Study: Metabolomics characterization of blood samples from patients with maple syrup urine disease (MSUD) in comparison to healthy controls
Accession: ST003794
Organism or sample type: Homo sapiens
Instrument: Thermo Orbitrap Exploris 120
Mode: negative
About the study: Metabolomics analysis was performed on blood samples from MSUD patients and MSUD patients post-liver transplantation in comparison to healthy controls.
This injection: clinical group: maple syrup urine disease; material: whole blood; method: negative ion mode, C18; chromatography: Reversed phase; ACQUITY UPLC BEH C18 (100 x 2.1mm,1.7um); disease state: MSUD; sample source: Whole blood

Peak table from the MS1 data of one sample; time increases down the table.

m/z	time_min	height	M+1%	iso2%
848.5858	2.78	9.3e4	49	-
698.4848	2.78	8.3e4	-	-
673.4723	2.78	7.8e4	-	-
388.2925	2.78	6.7e5	-	-
629.5547	2.78	3.8e5	61	-
367.3581	2.78	3.2e5	26	-
71.0670	2.78	1.7e5	-	-
595.5134	2.78	1.1e5	-	-
352.2550	2.78	1.0e5	-	-
221.0819	2.78	9.8e4	-	-
407.3010	2.78	8.9e4	-	-
235.9791	2.78	8.6e4	-	-
415.3218	2.78	6.2e4	-	-
75.0087	2.78	5.6e4	-	-
894.6228	2.78	5.0e4	-	-
848.5647	2.79	5.8e5	50	-
284.2779	2.79	3.4e5	-	-
368.2417	2.79	2.9e5	-	-
729.6255	2.79	2.8e5	33	-
344.2851	2.79	2.8e5	-	-
539.5046	2.79	2.6e5	45	-
343.2854	2.79	2.6e5	-	-
746.4969	2.79	2.5e5	-	-
926.6105	2.79	2.0e5	-	-
70.8156	2.79	1.9e5	-	-
830.5195	2.79	1.7e5	-	-
117.0193	2.79	1.3e5	-	-
460.2241	2.79	1.2e5	-	-
93.9573	2.79	1.1e5	-	-
187.0976	2.79	1.0e5	-	-
885.6700	2.79	1.0e5	-	-
211.1340	2.79	8.9e4	-	-
187.0612	2.79	6.9e4	-	-
147.0470	2.79	6.8e4	-	-
163.0374	2.79	5.8e4	-	-
171.0663	2.79	5.2e4	-	-
589.5178	2.79	2.9e5	54	-
115.0208	2.79	1.6e5	-	-
743.5985	2.79	1.2e5	-	-
298.2834	2.79	1.0e5	-	-
838.5235	2.79	8.2e4	-	-
226.1279	2.79	7.3e4	-	-
820.5135	2.79	7.2e4	-	-
835.5542	2.79	6.3e4	-	-
199.1339	2.79	6.1e4	-	-
78.9189	2.80	8.1e5	-	-
351.2516	2.80	3.8e5	-	-
605.4060	2.80	2.4e5	41	-
335.2959	2.80	1.9e5	-	-
615.5389	2.80	1.6e5	-	-
770.5687	2.80	1.5e5	-	-
118.0159	2.80	1.2e5	-	-
840.5387	2.80	9.5e4	-	-
311.9817	2.80	7.4e4	-	-
128.9604	2.80	7.0e4	-	-
407.2833	2.80	6.0e4	-	-
227.1290	2.80	5.2e4	-	-
792.5760	2.80	7.7e5	-	-
346.2853	2.80	2.5e5	-	-
770.4979	2.80	2.3e5	-	-
459.2263	2.80	2.0e5	-	-
641.5726	2.80	1.8e5	55	-
312.2991	2.80	1.2e5	-	-
744.6016	2.80	9.6e4	-	-
447.2706	2.80	8.6e4	-	-
196.0252	2.80	7.8e4	-	-
593.5517	2.80	7.6e4	-	-
407.3100	2.80	7.3e4	-	-
769.5580	2.80	6.6e4	-	-
917.5403	2.80	5.5e4	-	-
68.0016	2.80	4.9e4	-	-
831.5952	2.81	7.5e5	36	22
381.2412	2.81	4.0e5	28	-
575.4684	2.81	2.9e5	-	-
796.5137	2.81	2.8e5	51	-
847.5825	2.81	2.4e5	-	-
815.5273	2.81	1.4e5	-	-
794.4977	2.81	1.2e5	-	-
553.3746	2.81	1.2e5	-	-
773.5166	2.81	1.2e5	-	-
402.3080	2.81	1.1e5	-	-
393.3739	2.81	9.6e4	-	-
571.4692	2.81	8.8e4	-	-
82.5048	2.81	8.7e4	-	-
687.5785	2.81	8.3e4	-	-
744.4823	2.81	7.3e4	-	-
116.0717	2.81	6.5e4	-	-
383.1896	2.81	1.7e5	-	-
286.2747	2.81	1.6e5	-	-
549.4525	2.81	1.0e5	-	-
834.5508	2.81	1.0e5	-	-
874.5799	2.81	9.6e4	55	-
387.2961	2.81	9.5e4	-	-
461.2215	2.81	8.1e4	-	-
642.4868	2.81	8.0e4	-	-
157.0870	2.81	7.5e4	-	-
173.9548	2.81	6.9e4	-	-
114.0245	2.81	5.4e4	-	-
204.0855	2.82	8.0e4	-	-
847.5552	2.82	7.3e4	-	-
